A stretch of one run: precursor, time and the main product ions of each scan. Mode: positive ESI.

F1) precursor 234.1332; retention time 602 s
[217.1160,100]
[216.2460,13]
[173.0311,94]
[154.9460,73]
[146.9411,12]
[136.8941,12]
[129.0720,19]
[118.9350,18]
[111.0760,61]
[102.0810,12]
[101.0880,13]
[89.0080,16]
[84.0511,19]
[83.0050,14]

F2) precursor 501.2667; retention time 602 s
[311.1220,27]
[294.9890,29]
[255.1141,46]
[237.0531,37]
[200.0851,39]
[197.1190,34]
[195.0821,28]
[181.0190,66]
[177.1330,28]
[137.0020,30]
[133.1000,30]
[123.0680,100]
[102.0851,52]
[58.9580,41]

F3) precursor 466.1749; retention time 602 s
[449.1891,14]
[448.0651,5]
[393.0951,100]
[337.2551,10]
[336.8850,12]
[318.0670,4]
[202.1180,14]
[184.1840,8]
[124.0691,10]
[123.0780,16]
[119.1070,5]
[112.9830,4]
[98.9950,7]
[97.0041,8]

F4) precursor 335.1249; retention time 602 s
[318.2330,44]
[284.9901,38]
[203.1580,35]
[184.1821,50]
[144.9980,31]
[123.0480,100]
[122.0560,98]
[121.0880,41]
[102.1391,34]
[99.0940,40]
[97.0370,73]
[95.0030,60]
[80.9890,37]
[56.9851,36]

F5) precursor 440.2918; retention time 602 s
[440.2940,100]
[340.0820,10]
[324.2211,8]
[202.0760,14]
[193.0490,10]
[184.2210,28]
[123.0960,36]
[121.0771,10]
[115.0181,7]
[102.1220,9]
[101.0391,7]
[97.0270,8]
[83.9390,9]
[81.0201,8]

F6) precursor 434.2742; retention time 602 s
[434.2770,100]
[416.1790,12]
[399.1750,18]
[291.2180,18]
[245.1710,15]
[234.1110,24]
[202.0030,18]
[177.1281,12]
[134.9920,11]
[123.0931,24]
[121.1000,11]
[119.0820,17]
[102.0870,12]
[96.9970,12]

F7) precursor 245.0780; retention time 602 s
[229.1370,21]
[217.8701,31]
[161.9590,45]
[145.9280,23]
[145.0370,30]
[115.0960,100]
[111.0400,24]
[102.0090,55]
[101.0210,32]
[99.1300,37]
[84.9940,30]
[84.0460,43]
[83.1031,33]
[68.9290,60]

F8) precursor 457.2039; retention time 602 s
[439.3460,26]
[407.1120,18]
[334.7240,23]
[285.1801,23]
[202.1561,38]
[200.1451,25]
[193.1950,31]
[184.1380,26]
[164.9960,19]
[137.0020,35]
[132.9451,36]
[123.1300,100]
[120.9601,22]
[119.1370,31]

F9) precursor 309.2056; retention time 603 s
[291.1080,26]
[281.2100,8]
[273.2491,11]
[249.2160,13]
[235.1320,9]
[213.0770,10]
[144.9921,12]
[133.1570,8]
[127.0800,9]
[123.1240,72]
[121.0660,12]
[109.1000,11]
[95.0340,12]
[58.9240,100]

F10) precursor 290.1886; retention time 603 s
[272.2100,25]
[242.2810,25]
[202.0170,32]
[197.1030,16]
[168.1070,100]
[167.0550,15]
[148.0040,18]
[123.1640,31]
[120.0120,19]
[105.0820,18]
[102.0621,19]
[99.0980,35]
[81.0320,19]
[56.9171,20]

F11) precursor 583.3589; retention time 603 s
[533.3400,25]
[485.2910,30]
[476.3420,100]
[432.8340,42]
[375.8110,49]
[334.7010,45]
[325.7711,27]
[298.2230,34]
[284.6890,25]
[216.1490,95]
[202.1351,34]
[184.1530,29]
[123.1610,43]
[102.0871,60]

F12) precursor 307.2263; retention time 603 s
[289.1220,100]
[271.2310,35]
[249.0811,52]
[229.1571,33]
[213.0591,38]
[201.1270,32]
[189.0371,48]
[165.0530,72]
[123.1630,56]
[121.0160,78]
[109.0540,40]
[99.0390,72]
[81.0911,46]
[56.9760,35]

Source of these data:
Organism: Homo sapiens
Acquired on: Orbitrap Eclipse
Study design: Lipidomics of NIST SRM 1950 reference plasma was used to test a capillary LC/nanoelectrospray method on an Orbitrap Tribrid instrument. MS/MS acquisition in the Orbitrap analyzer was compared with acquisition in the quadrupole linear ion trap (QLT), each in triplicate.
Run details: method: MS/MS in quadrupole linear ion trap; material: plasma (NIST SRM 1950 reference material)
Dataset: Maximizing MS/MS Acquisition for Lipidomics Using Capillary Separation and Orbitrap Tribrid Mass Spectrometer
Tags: lipidomics, nanoLC, tribrid instrument
